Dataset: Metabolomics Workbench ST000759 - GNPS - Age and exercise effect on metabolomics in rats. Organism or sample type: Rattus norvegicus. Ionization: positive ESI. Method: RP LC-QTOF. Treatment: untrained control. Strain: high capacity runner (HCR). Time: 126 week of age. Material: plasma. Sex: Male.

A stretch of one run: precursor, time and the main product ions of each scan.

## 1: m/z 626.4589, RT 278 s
# abundant, >20%
433.4032 / 566.2536 / 573.4134 / 626.4638
# less abundant, 5-20%
457.4184 / 498.4021 / 509.1903 / 510.1871 / 555.3999 / 565.2371

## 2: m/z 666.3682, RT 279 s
# abundant, >20%
621.3091 / 666.3663
# less abundant, 5-20%
509.1831 / 565.2473
# low abundance, <5%
223.0514 / 271.2057 / 279.1131 / 335.1782 / 433.1535 / 453.1223

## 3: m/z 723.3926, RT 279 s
# abundant, >20%
102.1286 / 103.1316 / 622.3142
# less abundant, 5-20%
621.3110
# low abundance, <5%
60.0833 / 453.1112 / 509.1823 / 510.1904 / 566.2487

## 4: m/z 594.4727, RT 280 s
# abundant, >20%
184.0738 / 397.3851 / 576.4351
# less abundant, 5-20%
104.1094 / 411.3818
# low abundance, <5%
147.1164 / 161.1317

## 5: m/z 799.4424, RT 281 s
# abundant, >20%
781.5488 / 799.4426
# less abundant, 5-20%
184.0717
# low abundance, <5%
219.1738 / 234.0957 / 659.2765 / 687.3232 / 739.2552 / 739.3320 / 743.3837

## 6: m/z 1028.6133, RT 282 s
# abundant, >20%
621.3104 / 638.3375
# less abundant, 5-20%
565.2488 / 1028.6146
# low abundance, <5%
335.1797 / 391.2849 / 509.1857

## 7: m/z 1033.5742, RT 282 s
# abundant, >20%
413.2672 / 643.2910 / 1033.5676
# low abundance, <5%
622.3086 / 641.2438

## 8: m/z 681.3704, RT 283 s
# abundant, >20%
509.1835 / 565.2463 / 621.3080
# less abundant, 5-20%
223.0518 / 271.2058 / 279.1143 / 335.1773 / 453.1216 / 681.3729
# low abundance, <5%
215.1426

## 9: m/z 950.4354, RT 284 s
# abundant, >20%
621.3069 / 638.3324 / 950.4299
# less abundant, 5-20%
565.2485
# low abundance, <5%
205.0875 / 330.1700 / 335.1829 / 453.1257 / 509.1900 / 947.3960

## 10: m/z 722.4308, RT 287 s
# abundant, >20%
102.1293 / 722.4274
# less abundant, 5-20%
621.3101
# low abundance, <5%
60.0840 / 100.1137 / 101.1127 / 509.1858 / 565.2482 / 623.3172 / 720.1254

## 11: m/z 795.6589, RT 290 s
# abundant, >20%
483.3528 / 778.6398 / 795.6663
# less abundant, 5-20%
175.1334 / 233.1757 / 291.2190
# low abundance, <5%
117.0926 / 184.0738 / 349.2657 / 736.4672

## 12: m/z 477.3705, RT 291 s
# abundant, >20%
59.0617 / 223.0436 / 279.1244 / 335.1727 / 335.1852 / 361.1023 / 417.1562
# less abundant, 5-20%
87.0550 / 271.2056 / 417.3325

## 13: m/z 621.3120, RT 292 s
# abundant, >20%
621.3104
# less abundant, 5-20%
509.1849 / 565.2480
# low abundance, <5%
223.0515 / 279.1143 / 335.1768 / 377.0921 / 453.1223 / 535.2385 / 591.3002

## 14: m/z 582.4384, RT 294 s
# abundant, >20%
413.3254 / 431.3335 / 565.4102 / 582.4371
# less abundant, 5-20%
88.1133 / 129.0545 / 147.0641 / 547.3955 / 565.2452
# low abundance, <5%
522.2576

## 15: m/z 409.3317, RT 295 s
# abundant, >20%
149.0227 / 150.0272 / 392.2886 / 409.3282
# less abundant, 5-20%
71.0870 / 151.0777 / 165.0906 / 167.0347 / 168.0369 / 280.1616

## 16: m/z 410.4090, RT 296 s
# abundant, >20%
59.0627 / 149.0228 / 150.0246 / 151.0289 / 393.2911
# less abundant, 5-20%
151.0775 / 168.0350 / 178.0941 / 179.1030 / 392.3335

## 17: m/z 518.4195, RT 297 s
# abundant, >20%
100.1126 / 518.4226
# less abundant, 5-20%
83.0845 / 88.1108 / 109.1042 / 435.2638 / 459.2547
# low abundance, <5%
102.1292 / 324.2356 / 483.3583

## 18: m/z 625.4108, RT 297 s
# abundant, >20%
625.4017
# less abundant, 5-20%
105.0715 / 413.2529 / 509.1829 / 565.2618
# low abundance, <5%
119.0852 / 234.1375 / 519.3306 / 567.3963

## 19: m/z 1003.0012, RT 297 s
# abundant, >20%
309.2798 / 1002.9940
# less abundant, 5-20%
310.2817 / 459.2758 / 996.9895 / 997.3063 / 997.6595
# low abundance, <5%
221.1288 / 415.2605 / 740.5503

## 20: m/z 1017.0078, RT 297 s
# abundant, >20%
309.2788 / 1017.0001
# less abundant, 5-20%
310.2827 / 1011.3246 / 1011.6439
# low abundance, <5%
133.0847 / 441.3524 / 463.2482 / 1005.6589 / 1013.7549

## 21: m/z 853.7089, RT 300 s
# abundant, >20%
541.3936 / 576.5062 / 836.6831 / 853.7086
# less abundant, 5-20%
175.1341 / 233.1736
# low abundance, <5%
117.0917 / 291.2169 / 349.2560 / 575.5091

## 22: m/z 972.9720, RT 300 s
# abundant, >20%
309.2804 / 967.3027 / 972.9721
# less abundant, 5-20%
310.2778
# low abundance, <5%
133.0852 / 283.1711 / 371.2327 / 961.6104 / 966.9673 / 967.6357

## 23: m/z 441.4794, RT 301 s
# abundant, >20%
88.1133 / 441.4785
# less abundant, 5-20%
423.3797
# low abundance, <5%
102.1332 / 133.0714 / 315.1656 / 321.2079 / 354.2101 / 354.3881 / 383.3152

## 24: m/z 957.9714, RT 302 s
# abundant, >20%
309.2782 / 952.2879 / 957.9615
# less abundant, 5-20%
133.0828 / 740.5070 / 952.6214
# low abundance, <5%
283.1744 / 353.3017 / 946.6059 / 952.6026

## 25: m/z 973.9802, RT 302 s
# abundant, >20%
309.2774 / 973.9780
# less abundant, 5-20%
177.1125 / 310.2798 / 432.2771 / 652.5096 / 696.5010 / 968.6243
# low abundance, <5%
133.0874 / 652.4804

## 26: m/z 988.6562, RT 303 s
# abundant, >20%
903.5119 / 988.6488
# less abundant, 5-20%
309.2766 / 928.4922 / 957.5436 / 982.9809
# low abundance, <5%
310.2873 / 388.2501 / 982.6976 / 985.4960

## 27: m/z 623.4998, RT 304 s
# abundant, >20%
606.3188 / 623.5023
# less abundant, 5-20%
494.1953 / 550.2541
# low abundance, <5%
280.1124 / 438.1375 / 493.1907 / 511.1865 / 545.2797 / 567.2534

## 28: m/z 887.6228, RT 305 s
# abundant, >20%
603.4097 / 870.6668 / 887.6231
# less abundant, 5-20%
88.1131
# low abundance, <5%
133.0885 / 177.1105 / 221.1351 / 277.2138 / 321.2432 / 491.2852

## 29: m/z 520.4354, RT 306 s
# abundant, >20%
88.1125 / 503.3139 / 503.3351 / 520.4320
# less abundant, 5-20%
102.1261 / 184.0686 / 355.0773 / 369.3518 / 391.2071 / 502.3173

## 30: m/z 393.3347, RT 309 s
# abundant, >20%
149.0220 / 150.0260 / 151.0279 / 393.3311
# less abundant, 5-20%
167.0332 / 168.0376 / 169.0392 / 280.1637 / 281.1654
# low abundance, <5%
71.0868

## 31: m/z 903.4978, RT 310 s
# abundant, >20%
626.5223 / 903.5012
# less abundant, 5-20%
625.5205 / 886.5594
# low abundance, <5%
286.9918 / 340.2923

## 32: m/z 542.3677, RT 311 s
# abundant, >20%
507.3347 / 542.3645
# less abundant, 5-20%
225.0069 / 477.2895 / 483.2387 / 525.3524
# low abundance, <5%
88.1115 / 130.0307 / 235.0256 / 253.0411

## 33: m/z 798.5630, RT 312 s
# abundant, >20%
391.2825 / 798.5618
# less abundant, 5-20%
149.0225 / 184.0726 / 279.1591 / 780.5620
# low abundance, <5%
167.0347 / 261.1483 / 408.3121 / 780.5338

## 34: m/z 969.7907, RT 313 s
# abundant, >20%
657.4781 / 952.7633 / 969.7896
# low abundance, <5%
117.0916 / 175.1314 / 233.1751 / 291.2157 / 349.2558 / 407.2977 / 465.3419

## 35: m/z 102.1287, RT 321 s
# abundant, >20%
60.0479 / 60.0842 / 102.1294
# low abundance, <5%
53.0064 / 57.0725 / 58.0683 / 74.0994

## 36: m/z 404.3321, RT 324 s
# abundant, >20%
404.3261
# less abundant, 5-20%
88.1152 / 387.3277
# low abundance, <5%
100.1092 / 137.0719 / 195.0988

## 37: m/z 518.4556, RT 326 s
# abundant, >20%
88.1142 / 483.3677 / 518.4512
# less abundant, 5-20%
100.1111 / 100.1208 / 167.0663 / 364.1752 / 419.3625 / 421.3524 / 458.2867

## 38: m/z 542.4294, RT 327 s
# abundant, >20%
114.0673 / 225.0070 / 507.3321 / 542.4301
# less abundant, 5-20%
206.9972 / 235.0271 / 253.0386 / 525.3558
# low abundance, <5%
495.3030 / 525.3218

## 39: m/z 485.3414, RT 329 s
# abundant, >20%
485.3392
# less abundant, 5-20%
59.0623
# low abundance, <5%
88.1107 / 100.1103 / 301.1092 / 425.0205 / 425.3217 / 452.3659 / 467.3423

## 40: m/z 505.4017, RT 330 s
# abundant, >20%
59.0620 / 505.4000
# low abundance, <5%
114.0669 / 115.0829 / 149.0245 / 165.0905 / 392.2842

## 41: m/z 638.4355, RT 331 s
# abundant, >20%
621.3105
# less abundant, 5-20%
509.1830 / 565.2489 / 638.4297
# low abundance, <5%
88.1126 / 223.0518 / 271.2068 / 279.1143 / 335.1772 / 453.1211

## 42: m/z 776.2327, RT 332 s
# abundant, >20%
355.0699 / 371.1006 / 593.4523 / 717.4430 / 776.2288
# less abundant, 5-20%
281.0503 / 341.0175 / 429.0878 / 445.1178 / 741.1937

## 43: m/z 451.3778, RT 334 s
# abundant, >20%
59.0624 / 352.3558 / 409.3324 / 451.3711
# less abundant, 5-20%
60.0820 / 102.1322 / 177.0947 / 279.1974 / 293.2140 / 391.3193

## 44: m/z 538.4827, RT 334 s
# abundant, >20%
88.1128 / 538.4836
# less abundant, 5-20%
386.3323 / 451.3826 / 521.3935 / 521.4354
# low abundance, <5%
102.1320 / 113.1311 / 451.3542 / 520.4174

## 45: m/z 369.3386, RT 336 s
# abundant, >20%
197.1251 / 267.2607 / 324.3259 / 369.3423
# less abundant, 5-20%
57.0736 / 88.1105 / 135.1195 / 222.1237 / 265.0988 / 267.2784

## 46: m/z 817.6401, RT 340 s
# abundant, >20%
730.5380
# less abundant, 5-20%
184.0722 / 817.6460
# low abundance, <5%
217.1624 / 219.1754 / 564.3426 / 576.2630 / 632.3263 / 688.3967 / 759.5649

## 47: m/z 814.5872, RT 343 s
# abundant, >20%
756.5531
# less abundant, 5-20%
184.0732 / 631.4692 / 755.4611

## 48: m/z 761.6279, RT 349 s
# abundant, >20%
184.0729 / 703.5753
# low abundance, <5%
633.4187 / 685.5632

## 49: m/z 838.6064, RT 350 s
# abundant, >20%
780.5527 / 838.6050
# less abundant, 5-20%
184.0735

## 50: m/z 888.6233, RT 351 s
# abundant, >20%
628.5383 / 830.5673
# less abundant, 5-20%
184.0726 / 627.5381
# low abundance, <5%
341.3044 / 342.3079 / 757.5612 / 803.5435 / 828.5506

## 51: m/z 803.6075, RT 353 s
# abundant, >20%
184.0737 / 413.2677 / 620.4746 / 744.4668 / 745.5591 / 782.5722
# less abundant, 5-20%
219.1743 / 619.4703 / 743.4625 / 783.5753

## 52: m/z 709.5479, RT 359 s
# abundant, >20%
709.5512
# less abundant, 5-20%
184.0729 / 650.5068
# low abundance, <5%
88.1130 / 124.9999 / 185.0757 / 186.0772 / 187.0786 / 496.5009 / 526.5242

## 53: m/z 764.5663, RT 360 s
# abundant, >20%
184.0730 / 579.5341 / 623.5026 / 706.5359
# less abundant, 5-20%
337.2738
# low abundance, <5%
339.2897 / 581.4901 / 705.4782

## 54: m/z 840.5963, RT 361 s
# abundant, >20%
782.5687 / 840.5880
# less abundant, 5-20%
184.0736
# low abundance, <5%
657.4888 / 755.5354 / 781.4763 / 828.5508

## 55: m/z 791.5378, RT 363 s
# abundant, >20%
184.0729 / 733.5562 / 754.5385
# less abundant, 5-20%
369.3541 / 370.3508 / 645.4811 / 695.4649 / 732.5598 / 769.4797
# low abundance, <5%
732.4767

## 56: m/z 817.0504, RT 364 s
# abundant, >20%
184.0746 / 804.5497 / 806.5702 / 807.5704 / 808.5765 / 809.5822 / 810.5821 / 817.0540
# less abundant, 5-20%
769.4673 / 805.5688

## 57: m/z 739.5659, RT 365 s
# abundant, >20%
680.4988 / 739.5695
# less abundant, 5-20%
556.5090
# low abundance, <5%
59.0632 / 516.5155

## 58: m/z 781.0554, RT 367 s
# abundant, >20%
184.0725 / 781.0511
# low abundance, <5%
478.3277 / 550.3240 / 623.5016 / 721.4817 / 732.5465 / 733.5582 / 754.5308 / 755.5391

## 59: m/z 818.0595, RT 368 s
# abundant, >20%
184.0731 / 806.5680 / 807.5695 / 818.0559
# less abundant, 5-20%
645.4829 / 646.4865 / 759.5720 / 769.4744 / 770.4822
# low abundance, <5%
550.3277

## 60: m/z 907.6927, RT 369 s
# abundant, >20%
630.5505 / 806.5654
# less abundant, 5-20%
184.0736 / 629.5485 / 807.5646 / 808.5750 / 890.5798
# low abundance, <5%
341.3035 / 342.3113 / 820.5865

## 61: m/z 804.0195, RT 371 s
# abundant, >20%
184.0724 / 758.5673 / 782.5673 / 783.5701 / 784.5746
# less abundant, 5-20%
621.4840 / 745.4749
# low abundance, <5%
185.0765 / 599.5029

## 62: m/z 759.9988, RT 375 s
# abundant, >20%
184.0728 / 185.0760
# less abundant, 5-20%
124.9999
# low abundance, <5%
86.0978 / 166.0626 / 757.1521

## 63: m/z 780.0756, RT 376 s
# abundant, >20%
184.0724 / 758.5653 / 759.5703 / 760.5734
# less abundant, 5-20%
185.0755 / 597.4833 / 721.4763
# low abundance, <5%
146.9821 / 575.5014 / 579.5377

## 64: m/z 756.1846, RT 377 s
# abundant, >20%
184.0726
# less abundant, 5-20%
185.0739

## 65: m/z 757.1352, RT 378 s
# abundant, >20%
184.0739 / 309.2776 / 575.5083
# less abundant, 5-20%
502.3268 / 571.4877
# low abundance, <5%
185.0844

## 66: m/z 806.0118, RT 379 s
# abundant, >20%
184.0734 / 622.4871 / 780.5510 / 781.5560 / 784.5837 / 785.5852 / 786.5903
# less abundant, 5-20%
597.4827 / 746.4867 / 771.4921

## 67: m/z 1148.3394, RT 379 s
# abundant, >20%
758.5679 / 780.5505 / 1148.3367
# low abundance, <5%
184.0724 / 597.4881 / 721.4494 / 721.4760 / 746.5428 / 759.5613 / 1036.7742

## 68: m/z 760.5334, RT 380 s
# abundant, >20%
184.0731 / 185.0763 / 186.0778
# less abundant, 5-20%
758.1461
# low abundance, <5%
124.9998

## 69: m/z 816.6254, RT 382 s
# abundant, >20%
758.5682
# less abundant, 5-20%
184.0731
# low abundance, <5%
808.5836

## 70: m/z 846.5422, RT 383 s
# abundant, >20%
759.5721 / 846.5517
# less abundant, 5-20%
184.0725 / 758.5676 / 787.4642
# low abundance, <5%
185.0748 / 544.3352 / 663.4650 / 780.5470 / 788.5983

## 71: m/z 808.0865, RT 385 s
# abundant, >20%
184.0730
# less abundant, 5-20%
624.5043 / 748.4932 / 784.5814 / 785.5874 / 806.5653 / 808.0753

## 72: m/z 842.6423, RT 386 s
# abundant, >20%
784.5847
# less abundant, 5-20%
184.0733 / 659.4999 / 783.4939
# low abundance, <5%
637.5206

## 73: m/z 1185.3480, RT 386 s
# abundant, >20%
780.5524 / 806.5656 / 1185.3411
# less abundant, 5-20%
758.5681 / 781.5546 / 782.5646 / 804.5536 / 807.5662 / 808.5880 / 830.5585

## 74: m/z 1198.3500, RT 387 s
# abundant, >20%
806.5698 / 808.5805 / 830.5682 / 1198.3505
# less abundant, 5-20%
758.5770 / 780.5522 / 782.5697 / 784.5856 / 807.5605 / 831.5710

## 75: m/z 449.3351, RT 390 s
# abundant, >20%
59.0628 / 449.3385
# less abundant, 5-20%
350.3375 / 432.3909
# low abundance, <5%
59.0843 / 123.1142 / 165.0925 / 166.0961 / 405.0214 / 414.2769

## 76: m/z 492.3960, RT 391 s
# abundant, >20%
102.1283 / 363.1709 / 419.2360 / 475.2957 / 492.4006
# less abundant, 5-20%
251.0462 / 307.1130
# low abundance, <5%
149.0228 / 391.2826 / 397.0790

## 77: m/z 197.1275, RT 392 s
# abundant, >20%
113.0371 / 155.0800 / 197.1309
# less abundant, 5-20%
58.0666 / 110.0628 / 137.1097 / 141.0923 / 155.0982 / 155.1123
# low abundance, <5%
96.0444

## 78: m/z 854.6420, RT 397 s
# abundant, >20%
796.5845 / 854.6367
# less abundant, 5-20%
184.0725
# low abundance, <5%
767.5727

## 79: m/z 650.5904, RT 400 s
# abundant, >20%
650.5903
# less abundant, 5-20%
283.1750
# low abundance, <5%
88.1144 / 133.0843 / 177.1008 / 177.1130 / 184.0737 / 632.6306

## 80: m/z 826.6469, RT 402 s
# abundant, >20%
184.0738 / 768.5927
# less abundant, 5-20%
766.5950 / 799.6060 / 816.5821 / 818.5833
# low abundance, <5%
767.4901 / 795.6036 / 797.4900 / 800.6149

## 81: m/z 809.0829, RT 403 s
# abundant, >20%
184.0730 / 760.5835 / 761.5899 / 782.5706 / 783.5690 / 809.0817
# less abundant, 5-20%
673.5103 / 674.5201 / 797.5085 / 798.5190

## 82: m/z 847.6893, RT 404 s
# abundant, >20%
760.5837
# less abundant, 5-20%
184.0728
# low abundance, <5%
834.6022 / 835.6045 / 836.5991 / 847.6870

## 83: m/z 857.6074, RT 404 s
# abundant, >20%
674.5193 / 798.5121
# less abundant, 5-20%
652.5363 / 673.5146 / 797.5090

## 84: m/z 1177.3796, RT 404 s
# abundant, >20%
760.5842 / 834.5966
# less abundant, 5-20%
184.0726 / 782.5806 / 783.5461 / 1177.3716
# low abundance, <5%
761.5913 / 811.6102 / 832.5748 / 835.6022

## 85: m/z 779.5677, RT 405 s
# abundant, >20%
607.5662 / 779.5643
# less abundant, 5-20%
504.3512 / 638.5636 / 760.5896
# low abundance, <5%
184.0719 / 474.3293 / 478.3210 / 610.5295 / 744.6216

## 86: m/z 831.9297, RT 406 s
# abundant, >20%
184.0730 / 810.5978 / 811.6026 / 812.6038
# low abundance, <5%
185.0773 / 773.5720

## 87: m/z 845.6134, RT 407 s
# abundant, >20%
184.0730 / 787.6002 / 834.6003 / 845.6172
# less abundant, 5-20%
673.5125 / 786.6078 / 797.5098 / 833.5830
# low abundance, <5%
758.5521 / 758.5777

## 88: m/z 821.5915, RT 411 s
# abundant, >20%
184.0729 / 810.6016
# less abundant, 5-20%
649.5179 / 773.5132 / 811.6057 / 812.6089
# low abundance, <5%
786.6013 / 809.5726 / 813.5981 / 814.6172

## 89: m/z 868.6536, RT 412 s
# abundant, >20%
810.6009 / 868.6513
# less abundant, 5-20%
184.0731

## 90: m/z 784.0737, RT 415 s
# abundant, >20%
184.0732
# less abundant, 5-20%
185.0761 / 782.5513
# low abundance, <5%
86.0976 / 125.0001 / 721.4803 / 780.5324

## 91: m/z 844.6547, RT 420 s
# abundant, >20%
786.6005 / 844.6532
# less abundant, 5-20%
184.0734

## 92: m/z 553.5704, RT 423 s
# abundant, >20%
264.2692 / 265.2725 / 535.5282
# less abundant, 5-20%
252.2690 / 253.2718 / 282.2799 / 283.2831 / 505.5175 / 517.5184
# low abundance, <5%
270.2802

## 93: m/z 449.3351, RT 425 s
# abundant, >20%
59.0635 / 449.3401
# low abundance, <5%
350.3447

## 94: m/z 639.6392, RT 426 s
# abundant, >20%
88.1136 / 534.5234 / 639.6403
# less abundant, 5-20%
264.2688 / 552.5333
# low abundance, <5%
252.2675 / 282.2803 / 516.5112 / 622.3100

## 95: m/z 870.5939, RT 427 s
# abundant, >20%
812.6155 / 870.6007
# less abundant, 5-20%
184.0730 / 811.5240
# low abundance, <5%
687.5293 / 787.5974

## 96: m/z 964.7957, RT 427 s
# abundant, >20%
574.5167 / 964.7949
# less abundant, 5-20%
413.2655
# low abundance, <5%
689.0443

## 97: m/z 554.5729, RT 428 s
# abundant, >20%
264.2693 / 265.2729 / 266.2760 / 536.5323
# less abundant, 5-20%
283.2825 / 518.5213
# low abundance, <5%
253.2728 / 284.2874 / 506.5230 / 534.5258

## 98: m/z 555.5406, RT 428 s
# abundant, >20%
265.2726 / 266.2761 / 537.5349 / 555.5468
# less abundant, 5-20%
264.2689 / 267.2801 / 519.5246 / 535.5316
# low abundance, <5%
283.2833 / 284.2829

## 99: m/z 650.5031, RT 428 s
# abundant, >20%
334.2424 / 650.5049
# low abundance, <5%
99.0955 / 184.0853 / 394.2641 / 534.5261 / 542.4629 / 572.4806 / 632.4749 / 632.5037

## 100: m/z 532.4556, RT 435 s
# abundant, >20%
143.0157 / 329.2152 / 515.4135
# less abundant, 5-20%
115.0212
# low abundance, <5%
55.0200 / 89.0066 / 161.0264 / 347.2256

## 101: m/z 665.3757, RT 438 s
# abundant, >20%
567.2648 / 605.3152 / 623.3240 / 665.3725
# less abundant, 5-20%
159.0795 / 215.1433 / 271.2064 / 279.1161 / 361.0983 / 511.2014

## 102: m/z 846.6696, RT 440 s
# abundant, >20%
788.6174 / 846.6655
# less abundant, 5-20%
184.0740
# low abundance, <5%
763.6061

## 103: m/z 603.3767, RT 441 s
# abundant, >20%
88.1125 / 88.1237 / 265.2837 / 279.1226 / 282.2788 / 335.1798 / 525.8805 / 543.4791 / 550.2950 / 586.4309

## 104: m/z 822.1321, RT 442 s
# abundant, >20%
184.0733 / 763.6042 / 810.5964
# less abundant, 5-20%
627.5292 / 650.5803 / 751.5209 / 764.6213 / 774.5723 / 788.6161 / 811.6058

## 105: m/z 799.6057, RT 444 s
# abundant, >20%
184.0733 / 788.6146
# less abundant, 5-20%
751.5167
# low abundance, <5%
391.2822 / 392.2905 / 627.5340 / 781.6531

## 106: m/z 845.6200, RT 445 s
# abundant, >20%
787.5980
# less abundant, 5-20%
184.0725 / 758.5700 / 786.5428 / 786.5954
# low abundance, <5%
185.0754 / 665.6272 / 683.6434 / 762.5976 / 785.5685

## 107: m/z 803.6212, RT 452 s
# abundant, >20%
413.2657 / 803.6322
# less abundant, 5-20%
184.0718
# low abundance, <5%
185.0765 / 301.1431 / 623.6356 / 641.6231 / 784.5760 / 785.5901 / 795.6394

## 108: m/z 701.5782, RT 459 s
# abundant, >20%
701.5807
# less abundant, 5-20%
59.0640 / 603.5218 / 641.4937
# low abundance, <5%
184.0691 / 311.1436 / 359.2449 / 523.4611 / 524.4714 / 643.5207

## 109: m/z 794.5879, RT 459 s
# abundant, >20%
794.5998
# less abundant, 5-20%
132.1394 / 653.5853
# low abundance, <5%
184.0723 / 611.5197 / 611.6227 / 699.2761 / 735.4931 / 735.5334 / 735.5914

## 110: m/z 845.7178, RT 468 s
# abundant, >20%
184.0731 / 787.5997 / 787.6682 / 845.7088
# less abundant, 5-20%
758.5723 / 786.5510
# low abundance, <5%
662.5573 / 683.6353 / 785.5448 / 785.5767

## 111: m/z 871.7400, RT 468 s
# abundant, >20%
813.6828 / 871.7355
# less abundant, 5-20%
184.0731
# low abundance, <5%
766.6475 / 812.5651

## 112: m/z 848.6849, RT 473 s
# abundant, >20%
790.6317
# less abundant, 5-20%
184.0730
# low abundance, <5%
761.5853 / 789.4754 / 789.5659

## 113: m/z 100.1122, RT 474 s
# abundant, >20%
55.0573 / 83.0876 / 100.1144
# low abundance, <5%
53.0413 / 53.0461 / 58.0684

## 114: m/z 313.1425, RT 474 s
# abundant, >20%
91.0554 / 149.0235 / 205.0841
# less abundant, 5-20%
88.1134 / 102.1262 / 296.1847
# low abundance, <5%
121.0317 / 212.0962 / 254.1426 / 271.1559

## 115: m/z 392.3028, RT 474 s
# abundant, >20%
149.0231 / 150.0264
# less abundant, 5-20%
167.0348 / 168.0378 / 280.1651
# low abundance, <5%
57.0721 / 71.0862 / 113.1326 / 262.1521 / 279.1590

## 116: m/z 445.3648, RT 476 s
# abundant, >20%
139.0750 / 185.1155 / 323.2218 / 324.2351 / 417.3776 / 428.3821 / 445.3678
# less abundant, 5-20%
165.0878 / 289.3073 / 307.2989

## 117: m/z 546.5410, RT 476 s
# abundant, >20%
151.0948 / 546.5435
# less abundant, 5-20%
89.0592 / 133.0855 / 333.2998 / 487.2741 / 529.3950
# low abundance, <5%
347.3146 / 511.4543 / 529.5204

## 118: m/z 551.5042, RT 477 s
# abundant, >20%
256.2637 / 284.2959 / 551.5056
# less abundant, 5-20%
268.2655 / 296.2944
# low abundance, <5%
491.2685 / 522.5244
